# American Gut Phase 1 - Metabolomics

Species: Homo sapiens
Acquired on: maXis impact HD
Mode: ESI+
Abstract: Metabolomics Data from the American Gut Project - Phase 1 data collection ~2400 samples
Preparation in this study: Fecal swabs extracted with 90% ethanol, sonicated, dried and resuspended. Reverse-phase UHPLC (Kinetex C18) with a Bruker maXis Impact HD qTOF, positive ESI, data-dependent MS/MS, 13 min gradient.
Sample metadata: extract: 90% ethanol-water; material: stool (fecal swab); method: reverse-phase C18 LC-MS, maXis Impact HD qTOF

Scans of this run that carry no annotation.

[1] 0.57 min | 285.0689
- 103.0384; 5
- 133.0479; 30
- 136.0131; 12
- 153.0400; 100
- 154.0399; 8
- 226.0832; 8
- 266.1038; 5

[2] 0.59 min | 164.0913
- 89.0049; 5
- 94.9899; 7
- 101.0620; 5
- 105.0242; 8
- 107.0484; 6
- 119.0362; 5
- 121.0511; 6
- 136.0835; 5
- 139.9839; 8
- 164.0912; 100

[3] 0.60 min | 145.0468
- 90.0532; 22
- 102.0776; 23
- 107.0782; 13
- 112.0206; 42
- 113.0300; 73
- 122.0233; 14
- 126.0375; 100

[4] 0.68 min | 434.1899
- 86.0610; 7
- 96.0414; 6
- 120.0763; 7
- 122.0575; 6
- 127.0854; 10
- 129.1340; 6
- 141.1007; 5
- 142.0050; 5
- 143.0096; 5
- 145.0596; 6
- 146.0243; 7
- 152.0419; 8
- 166.0832; 9
- 169.0927; 7
- 184.1117; 12
- 201.0656; 14
- 235.0692; 6
- 252.0913; 7
- 264.1123; 5
- 266.0898; 8
- 272.1072; 10
- 311.2051; 7
- 319.8294; 6
- 323.1698; 9
- 324.1529; 8
- 374.1692; 6
- 431.2220; 6
- 434.1877; 100

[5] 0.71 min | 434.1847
- 112.0361; 11
- 135.0200; 5
- 146.0296; 6
- 147.1104; 7
- 163.0736; 7
- 169.0967; 15
- 173.0761; 7
- 201.0659; 9
- 204.9098; 5
- 210.0719; 5
- 225.0842; 7
- 234.1009; 5
- 272.1629; 5
- 273.0828; 6
- 274.1583; 5
- 278.1390; 5
- 289.1246; 6
- 289.1655; 9
- 308.2043; 5
- 315.1777; 5
- 323.1515; 5
- 327.8854; 5
- 370.1635; 8
- 375.1500; 6
- 407.0170; 6
- 416.1732; 11
- 432.1343; 7
- 434.1871; 100

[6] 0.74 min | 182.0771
- 74.9527; 7
- 88.0241; 11
- 113.9622; 11
- 117.0564; 12
- 118.9403; 4
- 131.9719; 14
- 136.0357; 12
- 139.9628; 7
- 141.9562; 10
- 157.9770; 8
- 159.9711; 4
- 161.0402; 8
- 167.0492; 8
- 175.9828; 7
- 182.0764; 100

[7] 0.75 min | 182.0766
- 90.9490; 5
- 96.0426; 7
- 97.9660; 40
- 98.9713; 8
- 107.0728; 5
- 109.0781; 9
- 111.9650; 7
- 113.9663; 5
- 115.9796; 7
- 117.9350; 9
- 125.9574; 6
- 129.1043; 10
- 131.9714; 16
- 136.0388; 12
- 137.0764; 7
- 139.9597; 8
- 141.9556; 30
- 151.0571; 8
- 155.0442; 8
- 157.9718; 5
- 159.9650; 10
- 164.0602; 7
- 164.1020; 6
- 177.9779; 5
- 182.0786; 100

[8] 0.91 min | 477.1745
- 128.0047; 9
- 132.0992; 7
- 147.0149; 9
- 183.1326; 8
- 196.1075; 10
- 208.9846; 11
- 210.0352; 10
- 217.1027; 8
- 222.0773; 7
- 226.1262; 9
- 242.1010; 12
- 245.0759; 7
- 254.7433; 9
- 258.0587; 11
- 260.0714; 8
- 267.0737; 10
- 276.0737; 37
- 277.0713; 9
- 294.0827; 7
- 300.0972; 7
- 307.0668; 8
- 311.1635; 7
- 315.0427; 7
- 388.1275; 7
- 453.2079; 13
- 459.1678; 10
- 474.1649; 8
- 477.1708; 100

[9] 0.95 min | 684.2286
- 136.0592; 6
- 152.0508; 6
- 183.9955; 6
- 185.0883; 5
- 200.0606; 6
- 210.0446; 5
- 218.0627; 5
- 247.0384; 6
- 258.0635; 19
- 259.0636; 8
- 263.9644; 6
- 265.0139; 6
- 276.0738; 48
- 277.0745; 5
- 309.0530; 5
- 327.0851; 6
- 424.9666; 7
- 435.1054; 6
- 459.1688; 5
- 465.1262; 14
- 466.1632; 13
- 474.0587; 6
- 474.2688; 7
- 477.1753; 100
- 478.1746; 19
- 479.1852; 5
- 488.0947; 7
- 604.9255; 6

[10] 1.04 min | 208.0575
- 89.0591; 18
- 103.0395; 8
- 103.0744; 7
- 128.0498; 8
- 133.0846; 5
- 146.0576; 100
- 147.0629; 14
- 163.0956; 25
- 190.0512; 10

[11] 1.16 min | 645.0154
- 187.9764; 30
- 212.0130; 17
- 231.9401; 16
- 232.1057; 42
- 247.9326; 21
- 277.9860; 26
- 281.0851; 19
- 325.1127; 18
- 330.0438; 23
- 361.1420; 25
- 365.0152; 34
- 368.0514; 25
- 368.9518; 18
- 369.0335; 25
- 396.0977; 17
- 430.2103; 18
- 431.1682; 18
- 457.1025; 18
- 457.9922; 24
- 464.7134; 33
- 480.0509; 18
- 502.1227; 19
- 510.0923; 19
- 544.9992; 22
- 562.0273; 33
- 580.2517; 21
- 622.0276; 21
- 645.0139; 100

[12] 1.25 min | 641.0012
- 188.0353; 63
- 188.8888; 90
- 213.8899; 56
- 215.1356; 54
- 278.0379; 44
- 279.0557; 61
- 297.9915; 51
- 325.1367; 66
- 355.8015; 59
- 361.1645; 66
- 364.1068; 80
- 420.9028; 56
- 424.9966; 46
- 427.0959; 41
- 442.9441; 46
- 483.9757; 78
- 495.0336; 54
- 496.2245; 61
- 506.8979; 51
- 512.0560; 54
- 518.0033; 54
- 527.0174; 61
- 546.9586; 46
- 581.0740; 88
- 602.0241; 100
- 614.0563; 61
- 617.5622; 63
- 622.0494; 59

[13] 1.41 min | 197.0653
- 111.0528; 4
- 120.0406; 3
- 123.0780; 7
- 136.0847; 5
- 140.0426; 42
- 142.9951; 3
- 149.0227; 4
- 167.0694; 4
- 167.0844; 3
- 179.0885; 4
- 189.9764; 4
- 197.0653; 100

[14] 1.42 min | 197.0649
- 118.0631; 3
- 136.0759; 3
- 137.0206; 3
- 137.0842; 4
- 140.0458; 36
- 141.0464; 3
- 151.0994; 5
- 161.0172; 2
- 165.0114; 4
- 178.1128; 3
- 179.0131; 3
- 179.1083; 3
- 182.0402; 4
- 188.0640; 3
- 197.0659; 100

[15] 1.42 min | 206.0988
- 118.0635; 11
- 132.0805; 4
- 144.0808; 12
- 146.0580; 43
- 147.0599; 7
- 159.0931; 9
- 160.0732; 5
- 170.0582; 5
- 188.0694; 100
- 189.0692; 16

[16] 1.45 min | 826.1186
- 146.0630; 8
- 188.0662; 23
- 205.0952; 19
- 206.1006; 6
- 223.0040; 5
- 365.9657; 4
- 373.9654; 4
- 415.4060; 5
- 526.0093; 5
- 548.8220; 4
- 622.0284; 100
- 623.0361; 13
- 681.0610; 5

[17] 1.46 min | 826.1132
- 84.9942; 7
- 146.0575; 14
- 159.0857; 4
- 188.0688; 25
- 189.0708; 10
- 205.0959; 15
- 206.0996; 11
- 265.0664; 5
- 333.9597; 4
- 424.7481; 8
- 427.9864; 4
- 447.4478; 4
- 473.6642; 6
- 475.9829; 6
- 477.0003; 5
- 477.9863; 6
- 539.9966; 5
- 558.0128; 13
- 577.8242; 4
- 580.5034; 6
- 587.0479; 5
- 597.2874; 5
- 622.0297; 100
- 623.0317; 19
- 631.9499; 6
- 648.0676; 5
- 701.0137; 6
- 730.8692; 5

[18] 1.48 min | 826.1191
- 186.9577; 4
- 188.0701; 14
- 205.0955; 38
- 206.0951; 6
- 331.9534; 11
- 475.9848; 5
- 477.9930; 5
- 540.0123; 8
- 546.9223; 4
- 552.3229; 4
- 622.0291; 100
- 623.0347; 14

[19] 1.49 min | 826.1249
- 188.0714; 35
- 205.0937; 43
- 205.9863; 6
- 206.1017; 8
- 273.1854; 6
- 417.8631; 4
- 448.4583; 4
- 455.9936; 8
- 477.9838; 7
- 540.0200; 7
- 557.9845; 4
- 558.3696; 5
- 564.5002; 4
- 584.6115; 6
- 602.0179; 6
- 614.2600; 5
- 621.9559; 8
- 622.0289; 100
- 623.0311; 18
- 624.0397; 7

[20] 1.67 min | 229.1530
- 75.0415; 6
- 86.0946; 58
- 110.0696; 6
- 112.9878; 8
- 116.0678; 81
- 117.9316; 7
- 134.0064; 5
- 136.9686; 5
- 145.9248; 4
- 152.9527; 8
- 153.0545; 5
- 163.9456; 9
- 165.0560; 6
- 166.0278; 7
- 170.0547; 4
- 174.0160; 6
- 181.9481; 4
- 184.1390; 9
- 186.9743; 5
- 187.0202; 9
- 187.1139; 8
- 187.1674; 7
- 201.9981; 4
- 211.1075; 5
- 212.0399; 9
- 229.1546; 100

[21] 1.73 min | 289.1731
- 84.0432; 8
- 98.0590; 9
- 124.9626; 13
- 127.0374; 10
- 132.1013; 7
- 143.1144; 7
- 148.1120; 10
- 158.0927; 9
- 158.1204; 7
- 159.0737; 7
- 174.0985; 7
- 177.1023; 8
- 178.0821; 9
- 188.1059; 6
- 190.0904; 10
- 199.0667; 9
- 214.0816; 7
- 225.0209; 7
- 228.0963; 9
- 229.9732; 8
- 230.1157; 7
- 230.9581; 6
- 234.0127; 7
- 240.1065; 8
- 273.1295; 8
- 280.1344; 8
- 287.2293; 8
- 289.1744; 100

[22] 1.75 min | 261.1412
- 84.0409; 85
- 86.0614; 37
- 86.0982; 100
- 116.0708; 34
- 120.0814; 41
- 124.0384; 27
- 130.0474; 92
- 132.0896; 27
- 132.1067; 78
- 141.1072; 61
- 142.0462; 35
- 147.0896; 27
- 149.1224; 44
- 153.9913; 32
- 186.0513; 28
- 214.0534; 48
- 219.1067; 37
- 230.1210; 32
- 232.0030; 20
- 232.0582; 34
- 239.9561; 25
- 242.0948; 29
- 244.0871; 25
- 244.1144; 46
- 251.0169; 38
- 255.0708; 22
- 259.0736; 35

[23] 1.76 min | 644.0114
- 75.0407; 4
- 79.9965; 10
- 158.9199; 6
- 192.9800; 5
- 198.1450; 6
- 235.0726; 6
- 251.9990; 5
- 253.1026; 4
- 261.0759; 4
- 351.9585; 5
- 377.0226; 5
- 394.8113; 6
- 400.9471; 6
- 405.1010; 5
- 413.1077; 5
- 415.9716; 8
- 458.5620; 6
- 515.5842; 6
- 533.0425; 5
- 544.4793; 6
- 559.0966; 6
- 585.1657; 7
- 602.0160; 6
- 624.2453; 8
- 640.2776; 4
- 640.9902; 6
- 641.4945; 5
- 644.0134; 100

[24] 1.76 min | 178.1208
- 95.0847; 10
- 100.0454; 10
- 104.0506; 6
- 114.0224; 7
- 119.0468; 7
- 123.0808; 8
- 129.0653; 6
- 136.9245; 7
- 178.1219; 100

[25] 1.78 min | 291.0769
- 83.0499; 12
- 86.0944; 11
- 100.0799; 8
- 115.0074; 8
- 133.0536; 8
- 135.0804; 8
- 136.0781; 15
- 155.0442; 7
- 172.1187; 8
- 189.1194; 6
- 190.0602; 9
- 204.0702; 8
- 221.0668; 14
- 230.0899; 11
- 233.0609; 8
- 234.1415; 5
- 240.0612; 10
- 248.8825; 6
- 255.2059; 11
- 259.9131; 7
- 261.2562; 5
- 265.0930; 5
- 275.1115; 9
- 279.0117; 9
- 284.0234; 6
- 288.1621; 10
- 289.0831; 100
- 289.1748; 75

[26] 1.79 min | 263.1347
- 261.1309; 100

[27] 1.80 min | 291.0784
- 114.0539; 4
- 143.0610; 5
- 144.0976; 6
- 221.0688; 10
- 229.0915; 6
- 231.0831; 9
- 247.0796; 5
- 255.0807; 4
- 265.0930; 5
- 289.0876; 100
- 289.1234; 5
- 289.1753; 16
- 291.0825; 38

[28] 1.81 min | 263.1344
- 261.1298; 100
- 263.1355; 28

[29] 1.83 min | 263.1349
- 261.0913; 5
- 261.1299; 100
- 263.1335; 35

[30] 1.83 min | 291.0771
- 115.0053; 5
- 133.0141; 6
- 177.0476; 6
- 203.0576; 5
- 231.0849; 6
- 289.0882; 100
- 291.0779; 21
